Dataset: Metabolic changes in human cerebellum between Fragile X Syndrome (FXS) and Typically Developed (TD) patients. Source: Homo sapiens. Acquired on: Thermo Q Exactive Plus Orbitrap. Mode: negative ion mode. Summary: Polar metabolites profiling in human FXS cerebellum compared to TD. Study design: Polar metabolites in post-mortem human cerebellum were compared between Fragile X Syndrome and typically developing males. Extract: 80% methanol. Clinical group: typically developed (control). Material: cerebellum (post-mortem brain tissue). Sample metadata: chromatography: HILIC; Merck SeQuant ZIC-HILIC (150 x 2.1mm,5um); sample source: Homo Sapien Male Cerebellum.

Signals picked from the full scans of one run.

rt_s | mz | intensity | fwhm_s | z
385 | 94.979 | 6.1e5 | 4 | -
385 | 91.021 | 2.3e5 | 50 | -
385 | 114.933 | 2.2e5 | 15 | -
387 | 106.040 | 9.9e5 | 6 | 1
387 | 107.035 | 3.1e5 | 6 | -
387 | 132.056 | 2.0e5 | 6 | -
388 | 116.070 | 1.5e6 | 13 | 1
390 | 93.033 | 1.3e6 | 42 | -
390 | 94.979 | 6.6e5 | 7 | -
390 | 146.965 | 2.4e5 | 7 | -
390 | 121.028 | 2.3e5 | 10 | -
391 | 152.995 | 3.3e5 | 12 | -
394 | 89.023 | 9.9e5 | 6 | -
394 | 90.932 | 2.5e5 | 7 | -
396 | 282.085 | 3.1e5 | 12 | 1
396 | 143.107 | 3.0e5 | 82 | -
397 | 146.024 | 2.4e5 | 9 | -
397 | 84.008 | 2.1e5 | 104 | -
399 | 94.979 | 6.1e5 | 9 | -
399 | 146.965 | 3.8e5 | 9 | -
399 | 114.055 | 2.2e5 | 4 | -
404 | 94.979 | 6.2e5 | 7 | -
404 | 146.965 | 3.8e5 | 7 | -
406 | 89.023 | 9.9e5 | 25 | -
406 | 114.055 | 9.6e5 | 9 | 1
406 | 121.028 | 2.5e5 | 16 | -
406 | 133.991 | 2.0e5 | 16 | -
410 | 180.066 | 1.7e6 | 13 | 1
410 | 146.965 | 3.5e5 | 4 | -
412 | 151.060 | 8.4e5 | 12 | 1
412 | 146.024 | 2.4e5 | 22 | -
412 | 114.933 | 2.4e5 | 9 | -
412 | 250.986 | 2.3e5 | 11 | -
413 | 194.905 | 7.8e5 | 150 | -
415 | 91.021 | 2.2e5 | 19 | -
416 | 146.965 | 3.5e5 | 25 | -
419 | 117.927 | 5.5e5 | 13 | -
419 | 90.932 | 2.7e5 | 6 | -
420 | 80.964 | 2.8e5 | 25 | -
423 | 143.107 | 2.8e5 | 7 | -
425 | 135.029 | 5.0e5 | 4 | -
426 | 94.979 | 5.9e5 | 7 | -
429 | 106.040 | 5.9e5 | 16 | 1
429 | 143.107 | 3.1e5 | 4 | -
431 | 135.029 | 1.8e6 | 9 | 1
432 | 93.033 | 1.3e6 | 41 | -
437 | 167.020 | 4.6e5 | 10 | 1
437 | 165.005 | 2.4e5 | 12 | 1
438 | 91.021 | 2.2e5 | 22 | -
441 | 89.023 | 1.0e6 | 26 | -
441 | 94.979 | 5.9e5 | 4 | -
441 | 146.965 | 2.5e5 | 9 | -
442 | 115.075 | 5.2e5 | 73 | -
442 | 117.927 | 5.0e5 | 6 | -
442 | 121.028 | 2.5e5 | 22 | -
444 | 90.932 | 3.3e5 | 18 | -
445 | 245.043 | 6.1e5 | 15 | 1
445 | 146.024 | 2.5e5 | 12 | -
450 | 132.899 | 6.6e5 | 4 | -
451 | 143.107 | 3.4e5 | 38 | -
451 | 226.996 | 2.6e5 | 16 | -
453 | 134.894 | 1.8e7 | 12 | -
453 | 136.891 | 6.4e6 | 12 | -
453 | 181.071 | 2.2e6 | 15 | 1
453 | 135.894 | 2.0e6 | 12 | 1
453 | 217.048 | 1.8e6 | 10 | 1
453 | 96.968 | 1.3e6 | 10 | -
453 | 93.033 | 1.3e6 | 26 | -
453 | 153.868 | 1.2e6 | 9 | -
453 | 155.865 | 7.2e5 | 9 | -
453 | 98.965 | 5.3e5 | 10 | -
453 | 163.839 | 4.4e5 | 10 | -
453 | 165.836 | 4.3e5 | 9 | -
453 | 162.841 | 3.8e5 | 9 | -
453 | 164.839 | 3.7e5 | 9 | -
453 | 200.806 | 2.7e5 | 7 | -
453 | 197.807 | 2.2e5 | 12 | -
453 | 343.886 | 2.0e5 | 9 | 1
454 | 91.021 | 2.2e5 | 6 | -
456 | 98.966 | 4.8e5 | 9 | -
463 | 106.040 | 7.0e5 | 20 | 1
463 | 90.932 | 3.6e5 | 20 | -
463 | 107.035 | 2.7e5 | 6 | -
463 | 121.028 | 2.5e5 | 6 | -
463 | 114.933 | 2.4e5 | 20 | -
464 | 146.965 | 2.3e5 | 17 | -
466 | 146.024 | 2.3e5 | 10 | 1
467 | 194.905 | 7.3e5 | 19 | -
469 | 308.099 | 4.6e5 | 13 | 1
470 | 302.073 | 2.4e5 | 12 | 1
472 | 118.050 | 1.1e6 | 9 | 1
472 | 88.039 | 9.6e5 | 4 | -
472 | 89.023 | 9.5e5 | 39 | -
472 | 94.979 | 5.9e5 | 13 | -
472 | 117.927 | 5.5e5 | 17 | -
472 | 115.075 | 5.3e5 | 14 | -
474 | 152.043 | 2.7e5 | 19 | -
477 | 195.050 | 9.7e5 | 13 | 1
477 | 94.979 | 6.5e5 | 11 | -
477 | 215.039 | 2.8e5 | 16 | 1
479 | 165.040 | 4.9e6 | 11 | 1
479 | 80.964 | 2.9e5 | 94 | -
479 | 154.061 | 2.3e5 | 23 | -
479 | 299.088 | 2.1e5 | 14 | -
480 | 88.039 | 1.2e7 | 9 | 1
480 | 130.061 | 8.6e6 | 11 | 1
480 | 112.050 | 4.8e5 | 7 | 1
481 | 229.987 | 8.0e5 | 13 | -
482 | 283.114 | 1.3e6 | 13 | 1
482 | 171.006 | 9.5e5 | 11 | 1
482 | 387.165 | 7.0e5 | 10 | 1
482 | 261.132 | 3.4e5 | 10 | 1
482 | 318.096 | 9.7e5 | 11 | 1
483 | 146.024 | 2.6e5 | 4 | -
483 | 256.096 | 2.3e5 | 11 | 1
483 | 91.021 | 2.2e5 | 29 | -
485 | 211.082 | 3.0e5 | 10 | 1
487 | 112.050 | 6.4e5 | 12 | -
488 | 298.113 | 3.4e5 | 6 | 1
489 | 346.056 | 3.8e5 | 13 | 1
490 | 115.075 | 6.2e5 | 12 | -
490 | 117.927 | 4.2e5 | 29 | -
490 | 143.107 | 3.6e5 | 13 | -
490 | 134.894 | 3.6e5 | 13 | -
490 | 107.035 | 2.6e5 | 6 | -
491 | 313.113 | 2.9e5 | 7 | 1
492 | 127.050 | 6.1e5 | 16 | 1
492 | 100.932 | 4.9e5 | 9 | -
492 | 182.986 | 4.6e5 | 10 | -
492 | 200.997 | 4.0e5 | 10 | -
492 | 167.043 | 3.1e5 | 19 | -
492 | 165.018 | 2.8e5 | 74 | 1
492 | 202.072 | 2.4e5 | 13 | 1
493 | 145.061 | 1.2e7 | 14 | 1
493 | 292.059 | 3.3e5 | 15 | 1
493 | 115.919 | 2.9e5 | 13 | 1
493 | 244.987 | 2.9e5 | 9 | -
495 | 121.028 | 3.0e5 | 39 | -
495 | 223.932 | 3.4e5 | 13 | -
496 | 89.023 | 1.1e6 | 35 | -
496 | 129.091 | 7.7e5 | 128 | -
496 | 271.004 | 6.9e5 | 12 | 1
496 | 249.022 | 5.5e5 | 9 | -
496 | 128.034 | 3.2e5 | 16 | -
496 | 109.039 | 2.4e5 | 40 | -
496 | 107.035 | 2.3e5 | 6 | -
498 | 175.024 | 1.4e7 | 10 | 1
498 | 124.006 | 1.3e7 | 12 | 1
498 | 300.040 | 9.2e5 | 8 | 1
498 | 254.015 | 5.9e5 | 17 | 1
498 | 218.067 | 4.7e5 | 13 | 1
498 | 131.045 | 3.4e5 | 10 | -
498 | 174.016 | 2.8e5 | 10 | -
498 | 256.940 | 2.2e5 | 12 | -
498 | 87.007 | 2.2e5 | 13 | -
498 | 129.018 | 2.2e5 | 27 | -
498 | 274.950 | 1.8e6 | 12 | -
498 | 275.950 | 2.0e5 | 11 | 1
499 | 316.034 | 2.4e5 | 11 | -
499 | 290.945 | 2.3e5 | 13 | -
500 | 91.021 | 2.6e5 | 20 | -
502 | 115.075 | 5.4e5 | 16 | -
502 | 146.024 | 2.9e5 | 20 | -
503 | 94.979 | 7.8e5 | 17 | -
508 | 117.927 | 5.0e5 | 10 | -
508 | 128.034 | 2.2e5 | 9 | -
509 | 161.045 | 5.6e5 | 16 | 1
512 | 188.056 | 5.4e6 | 15 | 1
515 | 194.905 | 1.0e6 | 19 | -
515 | 117.927 | 5.0e5 | 10 | -
515 | 240.871 | 2.1e5 | 21 | -
516 | 106.040 | 8.1e5 | 10 | -
516 | 287.982 | 5.8e5 | 15 | 1
516 | 107.035 | 3.5e5 | 7 | -
516 | 109.040 | 2.1e5 | 13 | -
518 | 104.034 | 5.5e5 | 13 | -
518 | 134.894 | 3.1e5 | 9 | -
519 | 100.932 | 2.3e5 | 10 | -
519 | 132.056 | 2.3e5 | 10 | -
520 | 306.077 | 2.1e6 | 11 | 1
521 | 245.971 | 1.9e6 | 7 | -
521 | 183.970 | 1.5e6 | 10 | 1
521 | 201.981 | 6.3e5 | 12 | -
521 | 168.027 | 4.1e5 | 16 | -
521 | 313.974 | 9.4e5 | 10 | 1
522 | 102.055 | 1.1e6 | 9 | 1
522 | 315.081 | 3.9e5 | 9 | 1
522 | 91.021 | 2.5e5 | 45 | -
522 | 174.031 | 2.3e5 | 9 | -
524 | 146.045 | 1.8e7 | 13 | 1
524 | 214.048 | 4.5e6 | 13 | 1
524 | 128.034 | 1.3e6 | 14 | 1
524 | 88.039 | 5.9e5 | 7 | -
524 | 121.028 | 2.8e5 | 12 | -
524 | 349.019 | 2.4e5 | 11 | -
525 | 219.976 | 2.1e5 | 13 | -
527 | 102.055 | 1.1e6 | 9 | -
527 | 143.107 | 3.8e5 | 29 | -
527 | 343.076 | 2.8e5 | 10 | 1
528 | 88.039 | 9.1e5 | 7 | -
528 | 114.018 | 8.2e5 | 9 | -
528 | 115.075 | 5.9e5 | 9 | -
529 | 174.040 | 1.1e8 | 14 | 1
529 | 273.966 | 5.0e6 | 18 | -
529 | 130.050 | 3.7e6 | 14 | 1
529 | 175.037 | 4.0e5 | 14 | 1
529 | 112.039 | 3.3e5 | 14 | -
529 | 115.002 | 3.2e5 | 14 | -
529 | 96.968 | 2.9e5 | 19 | -
529 | 271.972 | 2.7e5 | 17 | -
531 | 89.023 | 9.3e5 | 6 | -
531 | 371.071 | 4.8e5 | 10 | 1
531 | 156.029 | 4.4e5 | 14 | 1
531 | 182.058 | 2.7e5 | 14 | -
531 | 196.022 | 2.4e5 | 15 | -
531 | 84.008 | 2.1e5 | 54 | -
532 | 174.046 | 6.3e5 | 13 | -
532 | 115.075 | 5.1e5 | 10 | -
532 | 274.967 | 5.0e5 | 17 | 1
532 | 244.059 | 3.4e5 | 13 | 1
535 | 207.955 | 4.5e5 | 13 | -
537 | 94.979 | 6.4e5 | 10 | -
538 | 132.029 | 4.2e6 | 13 | 1
538 | 205.960 | 9.9e5 | 16 | 1
540 | 239.115 | 1.2e6 | 12 | 1
540 | 231.955 | 3.1e5 | 9 | -
540 | 154.011 | 2.1e5 | 9 | -
541 | 117.927 | 5.7e5 | 15 | -
541 | 121.028 | 2.4e5 | 13 | -
541 | 339.040 | 2.3e5 | 11 | 1
543 | 115.075 | 5.4e5 | 16 | -
543 | 80.964 | 2.7e5 | 53 | -
544 | 89.023 | 7.9e5 | 41 | -
544 | 240.871 | 2.0e5 | 43 | -
546 | 134.894 | 3.1e5 | 19 | -
547 | 273.038 | 6.1e5 | 12 | 1
548 | 106.040 | 3.3e5 | 13 | -
548 | 90.932 | 3.2e5 | 13 | -
550 | 117.927 | 6.0e5 | 9 | -
551 | 143.107 | 3.2e5 | 6 | -
551 | 146.024 | 2.3e5 | 7 | -
553 | 166.053 | 5.5e5 | 262 | -
556 | 117.018 | 1.5e6 | 12 | 1
556 | 147.029 | 4.0e5 | 12 | 1
557 | 94.979 | 6.2e5 | 6 | -
557 | 115.075 | 4.9e5 | 7 | -
560 | 143.107 | 3.0e5 | 19 | -
560 | 146.024 | 2.2e5 | 7 | -
562 | 106.040 | 4.8e5 | 4 | -
562 | 90.932 | 3.8e5 | 18 | -
562 | 146.965 | 2.3e5 | 23 | -
566 | 114.933 | 2.5e5 | 6 | -
567 | 146.024 | 2.2e5 | 12 | -
569 | 134.894 | 3.1e5 | 18 | -
570 | 94.979 | 5.6e5 | 13 | -
570 | 117.928 | 5.3e5 | 7 | -
572 | 106.040 | 4.9e5 | 9 | -
573 | 140.011 | 1.5e6 | 13 | 1
575 | 134.894 | 2.7e5 | 15 | -
578 | 117.927 | 5.7e5 | 10 | -
578 | 143.107 | 2.7e5 | 6 | -
578 | 78.958 | 2.4e5 | 9 | -
579 | 115.075 | 4.9e5 | 19 | -
582 | 117.927 | 7.5e5 | 6 | -
584 | 96.968 | 2.6e6 | 6 | -
584 | 194.905 | 1.6e6 | 117 | -
584 | 115.075 | 4.6e5 | 4 | -
584 | 114.933 | 3.1e5 | 38 | -
584 | 195.905 | 2.4e5 | 57 | 1
584 | 118.926 | 2.0e5 | 287 | -
585 | 333.060 | 3.1e6 | 8 | 1
585 | 89.023 | 8.9e5 | 47 | -
585 | 115.002 | 5.8e5 | 6 | -
585 | 134.016 | 4.5e5 | 6 | -
585 | 133.991 | 2.3e5 | 20 | -
585 | 161.045 | 2.3e5 | 15 | -
585 | 278.982 | 2.9e6 | 10 | -
585 | 279.982 | 3.2e5 | 10 | -
585 | 432.985 | 2.4e5 | 7 | 1
586 | 179.055 | 5.5e6 | 12 | 1
586 | 221.060 | 3.0e5 | 10 | 1
586 | 359.120 | 2.5e5 | 9 | 1
588 | 277.033 | 7.4e5 | 9 | 1
588 | 121.028 | 2.6e5 | 39 | -
588 | 276.980 | 2.5e5 | 12 | 1
588 | 146.024 | 2.4e5 | 29 | -
589 | 133.013 | 1.3e7 | 13 | 1
589 | 196.894 | 4.4e6 | 16 | -
589 | 96.968 | 3.4e6 | 7 | -
589 | 115.003 | 9.9e5 | 6 | 1
589 | 78.958 | 8.3e5 | 13 | -
589 | 178.884 | 6.8e5 | 16 | -
589 | 194.946 | 6.2e5 | 19 | -
589 | 197.894 | 4.9e5 | 15 | 1
589 | 176.935 | 3.2e5 | 20 | -
589 | 80.964 | 2.4e5 | 15 | -
589 | 194.900 | 2.1e5 | 16 | -
591 | 232.939 | 4.6e5 | 14 | -
591 | 143.107 | 3.0e5 | 9 | -
597 | 296.820 | 2.5e5 | 16 | 1
597 | 121.028 | 2.3e5 | 12 | -
598 | 106.040 | 9.0e5 | 6 | -
598 | 107.035 | 3.9e5 | 6 | -
598 | 216.928 | 2.5e5 | 34 | -
598 | 145.051 | 2.1e5 | 6 | -
598 | 109.040 | 2.0e5 | 28 | -
602 | 115.075 | 5.0e5 | 7 | -
602 | 117.927 | 4.9e5 | 12 | -
604 | 121.028 | 2.3e5 | 12 | -
607 | 216.853 | 5.3e5 | 60 | -
610 | 146.024 | 2.4e5 | 9 | -
613 | 80.964 | 2.2e5 | 6 | -
614 | 362.051 | 2.0e5 | 12 | 1
617 | 117.927 | 5.3e5 | 6 | -
619 | 134.894 | 2.4e5 | 12 | -
619 | 146.024 | 2.4e5 | 7 | -
619 | 241.012 | 2.0e5 | 10 | 1
620 | 259.023 | 3.7e5 | 12 | 1
623 | 117.927 | 5.3e5 | 9 | -
623 | 143.107 | 3.0e5 | 4 | -
623 | 146.024 | 2.5e5 | 22 | -
625 | 481.001 | 2.1e5 | 11 | 1
627 | 303.084 | 3.3e6 | 10 | 1
627 | 403.009 | 2.0e6 | 9 | 1
627 | 94.979 | 4.5e5 | 6 | -
627 | 151.037 | 2.2e5 | 12 | 2
628 | 285.073 | 7.2e5 | 10 | 1
629 | 121.028 | 2.4e5 | 20 | -
629 | 80.964 | 2.3e5 | 18 | -
630 | 106.040 | 5.5e5 | 6 | -
632 | 107.035 | 2.1e5 | 16 | -
633 | 89.023 | 6.8e5 | 9 | -
633 | 84.008 | 2.0e5 | 35 | -
635 | 117.928 | 5.4e5 | 10 | -
636 | 143.107 | 3.2e5 | 13 | -
639 | 259.023 | 9.2e5 | 10 | 1
639 | 94.979 | 4.5e5 | 7 | -
639 | 106.040 | 3.5e5 | 6 | -
639 | 78.958 | 2.6e5 | 6 | -
639 | 80.964 | 2.3e5 | 13 | -
641 | 115.075 | 4.9e5 | 44 | -
642 | 134.894 | 2.6e5 | 18 | -
643 | 117.927 | 5.5e5 | 15 | -
646 | 143.107 | 2.7e5 | 6 | -
646 | 146.024 | 2.2e5 | 6 | -
648 | 134.894 | 2.3e5 | 10 | -
651 | 146.024 | 2.1e5 | 4 | -
652 | 121.028 | 2.3e5 | 7 | -
654 | 80.964 | 2.3e5 | 28 | -
655 | 89.023 | 6.8e5 | 23 | -
655 | 143.107 | 3.2e5 | 9 | -
658 | 96.959 | 5.3e5 | 6 | -
661 | 106.040 | 5.3e5 | 7 | -
661 | 143.107 | 2.8e5 | 6 | -
662 | 94.979 | 4.5e5 | 9 | -
664 | 96.959 | 8.4e5 | 7 | -
668 | 96.968 | 5.3e5 | 6 | -
668 | 117.927 | 5.3e5 | 10 | -
670 | 89.023 | 7.0e5 | 48 | -
670 | 146.024 | 2.3e5 | 9 | -
671 | 107.035 | 2.1e5 | 6 | -
674 | 117.927 | 5.0e5 | 6 | -
676 | 90.932 | 4.0e5 | 10 | -
677 | 115.075 | 5.1e5 | 26 | -
679 | 94.979 | 4.3e5 | 10 | -
682 | 117.928 | 5.1e5 | 9 | -
682 | 106.040 | 4.4e5 | 12 | 1
682 | 109.040 | 2.0e5 | 66 | -
683 | 143.107 | 2.8e5 | 6 | -
686 | 117.927 | 5.1e5 | 10 | -
686 | 146.024 | 2.2e5 | 10 | -
689 | 115.075 | 5.8e5 | 41 | -
689 | 143.107 | 3.0e5 | 9 | -
690 | 121.028 | 2.4e5 | 35 | -
693 | 80.964 | 2.6e5 | 23 | -
693 | 134.894 | 2.5e5 | 47 | -
695 | 96.968 | 4.5e5 | 6 | -
696 | 121.028 | 2.4e5 | 10 | -
700 | 117.927 | 5.1e5 | 12 | -
700 | 94.979 | 4.5e5 | 20 | -
702 | 143.107 | 3.1e5 | 9 | -
703 | 96.968 | 4.0e5 | 52 | -
705 | 117.927 | 4.7e5 | 12 | -
712 | 90.932 | 4.2e5 | 25 | -
712 | 94.979 | 4.2e5 | 10 | -
712 | 146.024 | 2.3e5 | 9 | -
716 | 143.107 | 3.1e5 | 6 | -
716 | 80.964 | 2.3e5 | 20 | -
718 | 89.023 | 6.7e5 | 7 | -
722 | 115.075 | 5.1e5 | 4 | -
724 | 94.979 | 4.3e5 | 10 | -
724 | 107.035 | 2.8e5 | 10 | -
725 | 117.927 | 4.8e5 | 17 | -
725 | 146.965 | 2.1e5 | 17 | -
727 | 89.023 | 5.6e5 | 9 | -
728 | 90.932 | 4.2e5 | 9 | -
728 | 94.979 | 4.0e5 | 6 | -
732 | 146.024 | 2.1e5 | 6 | -
734 | 134.894 | 2.0e5 | 35 | -
737 | 115.075 | 5.5e5 | 15 | -
